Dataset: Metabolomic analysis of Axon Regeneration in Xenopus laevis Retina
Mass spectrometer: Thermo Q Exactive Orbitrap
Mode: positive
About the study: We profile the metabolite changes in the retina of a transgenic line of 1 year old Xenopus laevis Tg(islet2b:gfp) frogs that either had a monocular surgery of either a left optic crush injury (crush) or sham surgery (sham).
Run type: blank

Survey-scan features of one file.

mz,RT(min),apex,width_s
225.0292,12.91,2.7e4,9
227.0336,12.91,2.4e4,13
296.9703,12.91,2.1e4,7
232.0490,12.91,2.1e4,11
83.0609,12.95,1.2e5,4
79.9903,12.95,6.7e4,4
277.1137,12.96,8.1e5,5
284.3307,12.96,6.3e5,8
215.1252,12.96,5.4e5,4
274.1701,12.96,2.0e5,8
127.1230,12.96,1.8e5,4
125.1074,12.96,1.5e5,4
337.1458,12.96,1.3e5,4
217.1044,12.96,1.3e5,8
301.0748,12.96,1.0e5,4
391.1927,12.96,9.1e4,10
298.3100,12.96,7.1e4,8
173.0783,12.96,6.6e4,4
281.0791,12.96,5.1e4,4
187.0939,12.96,4.9e4,4
257.1356,12.96,4.2e4,4
114.1109,12.96,3.9e4,4
245.1356,12.96,3.6e4,8
252.1883,12.96,3.3e4,4
224.1853,12.96,3.2e4,15
171.1490,12.96,3.2e4,7
141.1385,12.96,3.1e4,4
201.1095,12.96,2.9e4,4
193.1433,12.96,2.7e4,11
231.0990,12.96,2.6e4,5
346.3099,12.96,2.5e4,8
217.0774,12.96,2.5e4,4
122.0965,12.96,2.4e4,8
136.1120,12.96,2.4e4,4
278.5684,12.96,2.3e4,8
114.0915,12.96,2.1e4,12
144.9820,13.01,6.6e5,6
74.0970,13.01,5.6e5,5
104.1073,13.02,3.5e5,3
83.0609,13.02,1.5e5,3
